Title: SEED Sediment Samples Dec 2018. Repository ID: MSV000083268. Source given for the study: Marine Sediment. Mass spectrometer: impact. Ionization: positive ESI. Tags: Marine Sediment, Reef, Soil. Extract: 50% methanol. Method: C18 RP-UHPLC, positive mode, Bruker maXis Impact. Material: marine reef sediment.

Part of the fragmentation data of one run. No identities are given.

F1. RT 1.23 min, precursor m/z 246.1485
69.0702(2.3) 96.0798(9.2) 114.0903(7.5) 133.0647(16.1) 136.0726(87.5) 137.0763(2.0) 142.0695(30.5) 151.0743(100.0) 152.0380(29.6) 152.0739(2.7) 154.0841(2.5) 160.0797(39.7) 170.0482(44.9) 171.0512(3.3) 188.0584(30.6) 189.0598(2.4) 199.1126(6.7) 206.0701(12.2)

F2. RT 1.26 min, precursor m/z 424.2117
84.9592(3.4) 152.0370(4.0) 170.0480(6.1) 188.0582(5.0) 198.0431(93.8) 199.0463(9.6) 216.0537(100.0) 217.0565(6.8) 234.0646(34.4) 235.0676(4.3) 265.1218(7.5) 283.1330(7.2) 301.1436(7.4) 311.1270(38.4) 312.1310(4.8) 329.1370(13.2) 330.1426(2.1)

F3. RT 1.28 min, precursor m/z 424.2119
84.9593(2.5) 152.0369(2.7) 170.0482(5.7) 188.0582(3.6) 198.0432(81.7) 199.0461(8.2) 216.0540(100.0) 217.0572(8.6) 234.0639(29.7) 235.0666(2.4) 265.1219(7.6) 283.1326(7.4) 301.1418(5.6) 311.1275(33.7) 312.1306(4.8) 329.1378(9.3) 330.1393(2.1)

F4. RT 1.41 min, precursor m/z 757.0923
136.0730(11.9) 137.0748(5.4) 644.0107(100.0) 645.0234(18.2) 646.0195(5.7)

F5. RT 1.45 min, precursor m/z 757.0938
136.0719(16.3) 140.0629(3.8) 644.0093(100.0) 645.0186(16.1)

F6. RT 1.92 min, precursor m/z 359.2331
209.1656(6.1) 237.1437(19.2) 238.1485(3.2) 246.1487(64.1) 247.1514(8.0) 249.1572(100.0) 250.1585(5.2) 265.1222(18.3) 266.1266(4.1) 283.1324(20.3) 284.1337(4.7) 301.1463(12.6) 302.1462(4.5) 311.1294(6.1) 329.1398(8.4)

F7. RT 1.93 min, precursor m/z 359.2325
202.1048(4.9) 209.1677(2.3) 211.1090(3.7) 237.1412(7.3) 246.1483(47.5) 249.1567(100.0) 250.1651(4.7) 265.1225(19.5) 266.1234(3.1) 283.1316(16.6) 284.1329(4.2) 301.1436(22.5) 302.1453(3.3) 311.1210(4.0) 312.1324(2.3) 319.1038(2.3) 329.1369(3.0)

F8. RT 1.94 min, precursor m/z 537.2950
249.1573(12.6) 265.1202(8.1) 266.1186(3.5) 283.1318(10.7) 284.1389(3.3) 293.1149(4.3) 301.1443(16.4) 311.1280(100.0) 312.1305(24.8) 313.1288(5.3) 329.1390(64.7) 330.1429(7.8) 491.2888(17.5) 492.2910(3.2)

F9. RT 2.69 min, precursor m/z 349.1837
332.1941(11.6) 349.1825(100.0)

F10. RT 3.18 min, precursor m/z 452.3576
96.0815(4.2) 113.1082(3.7) 114.0900(23.4) 209.1630(9.1) 227.1753(15.0) 244.2003(4.3) 452.3571(100.0)

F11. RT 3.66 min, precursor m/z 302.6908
96.0799(16.6) 166.1578(8.7) 207.1144(5.9) 228.1380(26.7) 237.1416(40.0) 238.1449(6.9) 246.1484(12.3) 262.1679(11.7) 265.1171(6.4) 271.1747(15.0) 272.1835(7.7) 276.1776(10.2) 282.1502(7.6) 283.1312(7.2) 285.1795(19.4) 293.6840(59.3) 294.1866(26.3) 302.6901(100.0)

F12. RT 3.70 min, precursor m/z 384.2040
89.0595(5.0) 133.0867(5.5) 145.0170(2.5) 169.0813(1.7) 177.1110(6.8) 189.0399(2.3) 218.0988(2.0) 233.0677(2.3) 234.0730(1.9) 251.0791(3.3) 359.6775(2.0) 375.1971(1.7) 381.6968(9.3) 382.1883(1.8) 384.2039(100.0)

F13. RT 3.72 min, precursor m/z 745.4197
133.0858(1.3) 743.4098(1.7) 745.4210(100.0)

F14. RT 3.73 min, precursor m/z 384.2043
89.0608(24.2) 144.0741(12.2) 189.0420(9.2) 233.0764(13.0) 384.2046(100.0)

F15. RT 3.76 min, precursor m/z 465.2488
89.0585(3.6) 133.0845(2.8) 261.1281(3.7) 305.1605(3.8) 349.1822(6.3) 361.1872(3.5) 393.2096(5.1) 406.2131(2.1) 418.2159(2.4) 437.2313(2.2) 440.2265(2.2) 441.2277(2.2) 449.2350(3.3) 462.2407(21.0) 462.7415(11.5) 463.2475(6.8) 463.7415(3.6) 465.2495(100.0)

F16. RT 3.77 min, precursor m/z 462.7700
89.0604(100.0) 133.0848(69.5) 177.1124(30.5) 233.0682(22.4) 305.1664(20.3) 317.1585(15.5) 349.1783(26.8) 361.1829(28.7) 393.2094(59.4) 405.2073(35.8) 437.2365(52.8) 438.2386(17.5) 440.2290(41.5) 449.2346(49.8)

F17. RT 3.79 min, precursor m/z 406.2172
89.0587(21.9) 133.0844(7.2) 174.0696(4.6) 233.0697(8.7) 381.6944(5.2) 403.2081(5.8) 403.7148(4.8) 406.2160(100.0)

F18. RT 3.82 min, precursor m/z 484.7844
89.0585(70.1) 133.0854(100.0) 177.1122(27.6) 187.0946(33.3) 233.0625(25.2) 277.0942(38.9) 305.1547(51.5) 349.1810(36.9) 361.1854(21.4) 365.1826(20.0) 378.7062(20.7) 393.2075(43.6) 394.2193(24.5) 405.2050(42.9) 437.2339(39.1) 449.2339(26.1) 462.2392(32.6) 481.2598(40.0)

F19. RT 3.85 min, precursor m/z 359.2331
237.1463(16.8) 276.1793(6.2) 284.6857(8.7) 285.1843(15.0) 293.1924(10.8) 293.6848(31.9) 294.1871(9.9) 341.2202(11.7) 350.2270(31.4) 350.7318(14.3) 359.2330(100.0)

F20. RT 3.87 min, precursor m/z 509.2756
89.0615(2.8) 133.0852(3.4) 177.1106(2.6) 349.1784(3.3) 393.2101(1.8) 405.2093(4.4) 437.2380(2.4) 449.2374(2.6) 481.2638(1.6) 482.2740(1.4) 484.2541(3.1) 484.7478(2.3) 493.2626(3.5) 494.2703(1.4) 506.2659(8.6) 506.7691(8.8) 507.2749(2.3) 509.2745(100.0)

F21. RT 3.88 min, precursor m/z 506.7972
177.1165(42.9) 349.1801(88.3) 361.1772(39.5) 393.2283(37.6) 437.2401(44.4) 449.2323(100.0) 481.2721(60.5) 505.2570(45.4)

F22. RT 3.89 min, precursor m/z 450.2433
133.0870(8.8) 177.1109(8.6) 447.2324(4.1) 450.2428(100.0)

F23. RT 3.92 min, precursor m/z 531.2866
89.0622(3.4) 187.0966(2.9) 393.2034(3.6) 437.2407(6.0) 449.2275(2.5) 481.2629(6.5) 506.7733(2.8) 525.2969(2.6) 526.2891(2.8) 528.2864(7.0) 528.7805(4.9) 529.2771(5.7) 531.2880(100.0)

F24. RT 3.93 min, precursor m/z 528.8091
89.0606(85.0) 114.0882(92.0) 133.0833(85.0) 437.2267(96.0) 481.2570(100.0) 526.2849(82.0)

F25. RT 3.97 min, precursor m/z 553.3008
89.0585(5.6) 349.1841(2.6) 359.2316(3.4) 387.2132(2.7) 393.2102(3.1) 437.2363(5.1) 449.2348(3.3) 481.2573(3.9) 537.2919(2.6) 550.2926(5.3) 550.7960(6.6) 553.3030(100.0)

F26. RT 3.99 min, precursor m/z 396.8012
96.0801(8.8) 113.1063(4.4) 114.0907(100.0) 115.0936(7.5) 134.9808(3.8) 171.0986(9.1) 209.1647(26.3) 217.0609(3.3) 226.1910(13.2) 227.1755(11.0) 228.1591(16.3) 265.0795(6.8) 322.2484(13.3) 323.2325(3.7) 339.2749(6.6) 340.2615(7.3) 341.2431(7.5) 395.1816(2.7)

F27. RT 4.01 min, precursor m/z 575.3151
481.2662(4.7) 572.3054(9.4) 575.3126(100.0)

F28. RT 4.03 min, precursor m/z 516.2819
89.0591(4.3) 177.1105(6.7) 516.2820(100.0)

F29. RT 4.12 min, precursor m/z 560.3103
89.0592(5.8) 144.0763(7.6) 557.2998(6.4) 560.3080(100.0)

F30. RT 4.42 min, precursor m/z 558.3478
125.0975(2.7) 133.0849(5.2) 197.1157(3.8) 215.1274(100.0) 216.1323(11.2) 241.1451(2.8) 259.1527(17.7) 260.1576(5.0) 303.1786(11.9) 305.1887(2.1) 347.2073(6.9) 391.2303(2.4) 425.1660(10.7) 431.1798(22.3) 467.1495(3.0) 493.1459(4.6) 523.3117(5.2) 555.1157(3.9)

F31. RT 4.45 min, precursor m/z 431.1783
124.9368(12.9) 185.1142(4.0) 186.1176(0.6) 287.0632(12.5) 288.0670(1.2) 431.1779(100.0)

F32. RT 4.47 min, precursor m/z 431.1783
124.9368(14.0) 142.9489(0.7) 185.1148(3.4) 287.0629(14.0) 288.0667(1.3) 431.1783(100.0)

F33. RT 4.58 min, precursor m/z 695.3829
693.3665(3.2) 695.3840(100.0)

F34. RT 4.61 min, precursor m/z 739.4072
737.3971(3.6) 739.4098(100.0)

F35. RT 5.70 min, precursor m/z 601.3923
323.2580(8.8) 599.3780(10.5) 601.3912(100.0)

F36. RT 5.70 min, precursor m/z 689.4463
687.4256(7.3) 689.4465(100.0)

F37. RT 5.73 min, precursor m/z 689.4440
323.2555(9.5) 686.4224(5.8) 687.4247(12.4) 689.4455(100.0)

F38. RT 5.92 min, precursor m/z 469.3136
127.0337(1.3) 129.0522(1.3) 171.0614(10.0) 173.0762(4.6) 215.0891(5.8) 216.0897(0.9) 217.1046(1.3) 259.1148(40.7) 260.1185(5.5) 261.1294(4.1) 321.2415(1.9) 363.2536(1.6) 365.2655(1.5) 469.3141(100.0)

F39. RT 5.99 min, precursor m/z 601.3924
215.0888(8.2) 217.1051(2.1) 259.1134(12.7) 303.1429(12.0) 347.1672(5.2) 391.1887(2.7) 409.2929(2.3) 599.3792(22.2) 601.3918(100.0)

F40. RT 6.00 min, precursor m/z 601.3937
215.0867(3.9) 259.1184(10.0) 261.1272(3.6) 599.3265(4.9) 599.3781(40.0) 601.3927(100.0)

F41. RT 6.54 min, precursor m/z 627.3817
226.9502(7.4) 288.9267(5.5) 624.0303(61.6) 625.0326(13.0) 627.3820(100.0)

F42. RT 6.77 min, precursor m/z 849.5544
200.9520(2.4) 226.9490(2.5) 308.2624(2.6) 847.5311(4.3) 849.5573(100.0)

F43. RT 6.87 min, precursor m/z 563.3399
158.9628(5.5) 226.9523(3.9) 227.2016(16.9) 561.3969(6.2) 563.3372(100.0)

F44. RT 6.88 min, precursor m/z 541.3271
64.9789(3.0) 128.9548(3.4) 200.9491(4.5) 227.2013(12.7) 475.2935(5.7) 541.3246(100.0)

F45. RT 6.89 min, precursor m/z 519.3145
227.1998(15.9) 228.2057(2.1) 245.1461(3.1) 257.1407(2.0) 453.2749(4.4) 517.3767(4.8) 519.3113(100.0)

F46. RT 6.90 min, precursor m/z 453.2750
89.0587(1.3) 128.9533(1.2) 227.1992(29.6) 228.2012(3.2) 450.2770(1.2) 453.2744(100.0)

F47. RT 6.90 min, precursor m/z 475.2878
200.9505(2.4) 227.1987(19.0) 228.2056(4.6) 473.3439(5.5) 475.2876(100.0)

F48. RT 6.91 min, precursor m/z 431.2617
90.9754(8.9) 120.9857(3.9) 152.0568(4.0) 158.9622(3.3) 174.0732(3.4) 196.0868(3.5) 227.1986(53.6) 228.2032(5.4) 233.0762(4.1) 429.3188(13.8) 431.2612(100.0)

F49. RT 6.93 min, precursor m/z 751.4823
751.4822(100.0)

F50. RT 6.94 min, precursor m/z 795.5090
227.2001(0.8) 228.2050(0.6) 619.4051(0.6) 663.4329(1.9) 795.5086(100.0)

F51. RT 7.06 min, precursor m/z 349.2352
349.1804(13.3) 349.2341(100.0)

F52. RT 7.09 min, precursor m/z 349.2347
349.1853(10.8) 349.2336(100.0)

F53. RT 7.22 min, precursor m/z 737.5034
200.9495(0.9) 216.9244(0.9) 226.9504(1.1) 326.8966(0.9) 735.5009(1.2) 737.5025(100.0)

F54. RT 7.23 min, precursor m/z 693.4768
128.9530(1.0) 216.9215(1.1) 226.9518(3.0) 352.8977(0.7) 693.4764(100.0)

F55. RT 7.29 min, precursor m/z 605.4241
200.9522(14.4) 216.9245(3.8) 603.3236(4.3) 605.4238(100.0)

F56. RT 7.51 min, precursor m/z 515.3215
128.9530(45.9) 515.3148(100.0)

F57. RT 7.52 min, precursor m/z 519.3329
89.0594(2.6) 128.9544(2.8) 129.0711(2.6) 333.1870(2.1) 519.3320(100.0)

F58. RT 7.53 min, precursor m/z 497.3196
90.9776(1.7) 147.1000(1.8) 158.9622(6.6) 226.9510(1.6) 289.1679(1.6) 497.3185(100.0)

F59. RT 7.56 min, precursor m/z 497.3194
90.9757(4.6) 128.9565(4.6) 226.9505(12.1) 497.3195(100.0)

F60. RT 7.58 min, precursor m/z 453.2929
89.0593(1.9) 333.1900(1.7) 451.2416(2.3) 451.3015(1.7) 453.2919(100.0)

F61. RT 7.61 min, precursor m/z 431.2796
90.9746(9.3) 103.0725(3.1) 157.0021(3.8) 158.9653(8.1) 226.9533(4.7) 333.1876(3.3) 428.2778(3.6) 431.2799(100.0)

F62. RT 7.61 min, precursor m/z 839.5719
226.9513(1.9) 839.5704(100.0)

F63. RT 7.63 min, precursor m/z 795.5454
795.5454(100.0)

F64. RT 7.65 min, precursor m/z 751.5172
751.5177(100.0)

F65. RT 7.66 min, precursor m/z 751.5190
751.5189(100.0)

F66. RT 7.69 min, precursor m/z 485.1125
90.9772(6.2) 226.9488(4.0) 243.4119(4.0) 485.1111(100.0)

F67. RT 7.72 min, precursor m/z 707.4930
128.9531(3.0) 200.9506(3.0) 226.9536(3.5) 232.9063(2.1) 368.8842(1.8) 644.0040(2.3) 707.4917(100.0)

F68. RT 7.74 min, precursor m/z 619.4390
393.9707(0.8) 413.9771(0.6) 415.9759(0.5) 455.9851(0.6) 475.9965(0.9) 477.9893(1.4) 540.0073(3.7) 558.0154(1.3) 619.4396(100.0)

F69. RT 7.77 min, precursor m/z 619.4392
289.9416(1.6) 331.9561(2.7) 351.9566(1.9) 353.9595(1.7) 373.9648(0.9) 391.9769(1.1) 393.9703(4.1) 413.9734(2.5) 415.9756(2.4) 455.9893(3.8) 457.9837(1.0) 475.9922(4.1) 477.9890(6.7) 478.9851(1.0) 540.0067(19.8) 541.0060(1.7) 558.0154(5.8) 619.4391(100.0)

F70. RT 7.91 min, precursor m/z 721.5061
200.9527(2.5) 216.9230(1.8) 226.9483(3.8) 310.9307(4.3) 721.5080(100.0)

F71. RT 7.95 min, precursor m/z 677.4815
158.9654(6.7) 200.9521(35.7) 264.9265(4.2) 336.9265(5.5) 404.9141(5.3) 675.4605(5.0) 677.4805(100.0)

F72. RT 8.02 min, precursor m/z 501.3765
90.9783(2.4) 158.9642(11.1) 226.9462(2.5) 501.3766(100.0)

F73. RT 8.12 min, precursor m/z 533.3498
128.9540(3.4) 200.9507(12.8) 531.3873(5.0) 533.3480(100.0)

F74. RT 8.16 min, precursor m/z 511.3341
511.3343(100.0)
